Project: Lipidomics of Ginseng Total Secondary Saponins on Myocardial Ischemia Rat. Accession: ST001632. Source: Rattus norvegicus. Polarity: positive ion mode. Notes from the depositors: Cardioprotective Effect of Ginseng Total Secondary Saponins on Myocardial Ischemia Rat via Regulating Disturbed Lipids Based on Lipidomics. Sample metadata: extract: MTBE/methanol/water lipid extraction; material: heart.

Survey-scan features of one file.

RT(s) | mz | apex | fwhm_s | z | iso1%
81 | 612.556 | 1.5e3 | 10 | - | -
168 | 564.359 | 3.4e3 | 4 | - | -
190 | 679.511 | 2.7e3 | 13 | - | -
198 | 724.569 | 3.3e3 | 7 | - | -
204 | 809.621 | 7.3e3 | 6 | - | -
210 | 453.343 | 5.1e3 | 9 | - | -
228 | 823.301 | 6.2e3 | 5 | - | -
232 | 677.244 | 4.7e3 | 4 | - | -
232 | 815.580 | 3.6e3 | 7 | - | -
263 | 696.536 | 1.7e3 | 30 | - | -
273 | 793.596 | 1.4e3 | 7 | - | -
288 | 435.167 | 2.6e3 | 5 | - | -
290 | 407.240 | 4.6e3 | 5 | - | -
293 | 927.661 | 1.8e3 | 13 | - | -
311 | 927.658 | 1.8e3 | 4 | - | -
312 | 572.928 | 4.1e3 | 8 | - | -
312 | 503.049 | 2.4e3 | 20 | - | -
313 | 570.930 | 7.9e3 | 8 | - | -
317 | 696.537 | 2.5e3 | 28 | - | -
337 | 927.661 | 1.9e3 | 14 | - | -
338 | 809.622 | 1.8e3 | 16 | - | -
339 | 406.353 | 3.3e3 | 9 | - | -
343 | 644.207 | 9.3e2 | 8 | - | -
346 | 752.250 | 5.6e3 | 16 | 1 | 66
348 | 820.238 | 2.6e3 | 13 | - | -
348 | 594.160 | 1.1e3 | 8 | - | -
366 | 594.160 | 2.8e3 | 17 | - | -
366 | 489.214 | 2.1e3 | 10 | - | -
379 | 426.321 | 4.2e3 | 8 | - | -
381 | 793.599 | 2.2e3 | 21 | - | -
387 | 402.321 | 6.0e3 | 5 | - | -
395 | 685.272 | 7.8e3 | 18 | 1 | 30
395 | 793.597 | 2.9e3 | 10 | - | -
402 | 669.214 | 4.0e3 | 11 | - | -
403 | 605.275 | 4.5e3 | 14 | - | -
404 | 793.597 | 4.7e3 | 7 | - | -
404 | 603.251 | 2.5e3 | 21 | - | -
407 | 585.258 | 5.3e3 | 10 | - | -
415 | 648.236 | 3.8e3 | 19 | - | -
417 | 927.661 | 7.5e3 | 35 | - | -
423 | 680.514 | 8.0e3 | 16 | - | -
424 | 809.622 | 6.4e3 | 19 | - | -
426 | 696.537 | 5.2e3 | 25 | - | -
429 | 928.664 | 5.0e3 | 42 | - | -
431 | 793.598 | 5.8e3 | 8 | - | -
433 | 454.353 | 7.4e3 | 10 | - | -
440 | 574.313 | 5.9e3 | 4 | - | -
497 | 522.312 | 7.4e3 | 7 | - | -
501 | 815.581 | 7.5e3 | 8 | - | -
518 | 644.187 | 5.9e3 | 13 | - | -
522 | 748.266 | 7.4e3 | 10 | - | -
522 | 598.386 | 5.4e3 | 5 | - | -
532 | 842.388 | 6.9e3 | 10 | - | -
532 | 644.189 | 3.7e3 | 10 | - | -
535 | 530.345 | 8.0e3 | 7 | - | -
536 | 793.598 | 7.4e3 | 10 | - | -
540 | 809.621 | 6.2e3 | 12 | - | -
569 | 426.218 | 5.4e3 | 14 | - | -
577 | 827.439 | 3.1e3 | 12 | - | -
584 | 439.318 | 3.6e3 | 8 | - | -
584 | 404.236 | 2.4e3 | 15 | - | -
585 | 603.269 | 5.9e3 | 23 | - | -
585 | 791.335 | 4.2e3 | 14 | - | -
592 | 827.442 | 3.3e3 | 6 | - | -
597 | 487.279 | 6.3e3 | 4 | - | -
598 | 465.298 | 5.2e3 | 9 | - | -
604 | 696.537 | 4.7e3 | 5 | - | -
608 | 927.662 | 3.3e3 | 11 | - | -
613 | 514.447 | 3.8e3 | 7 | - | -
622 | 496.436 | 7.8e3 | 5 | - | -
626 | 696.537 | 7.5e3 | 10 | - | -
634 | 535.351 | 6.8e3 | 6 | - | -
635 | 718.436 | 5.7e3 | 5 | - | -
646 | 907.509 | 7.1e3 | 10 | - | -
649 | 545.402 | 8.2e3 | 13 | - | -
650 | 969.484 | 6.7e3 | 7 | - | -
652 | 942.506 | 5.0e3 | 12 | - | -
652 | 463.318 | 8.0e3 | 9 | - | -
665 | 404.236 | 8.2e3 | 9 | - | -
858 | 590.236 | 6.5e3 | 5 | - | -
860 | 882.525 | 4.8e3 | 8 | - | -
862 | 811.605 | 6.2e3 | 8 | - | -
865 | 738.660 | 7.1e3 | 7 | - | -
930 | 792.551 | 6.7e3 | 6 | - | -
935 | 810.601 | 8.0e3 | 12 | - | -
967 | 932.775 | 7.1e3 | 8 | - | -
970 | 910.822 | 7.9e3 | 7 | - | -
1005 | 928.665 | 7.5e3 | 9 | - | -
1005 | 839.788 | 6.7e3 | 10 | - | -
1007 | 905.679 | 7.1e3 | 6 | - | -
1008 | 429.240 | 7.3e3 | 19 | - | -
1010 | 803.542 | 7.6e3 | 13 | - | -
1015 | 816.583 | 6.6e3 | 7 | - | -
1016 | 928.664 | 5.5e3 | 5 | - | -
1028 | 859.838 | 6.9e3 | 6 | - | -
1039 | 810.625 | 7.7e3 | 16 | - | -
1040 | 590.237 | 6.6e3 | 10 | - | -
1042 | 863.825 | 7.9e3 | 4 | - | -
1042 | 888.837 | 5.9e3 | 5 | - | -
1042 | 794.602 | 5.6e3 | 6 | - | -
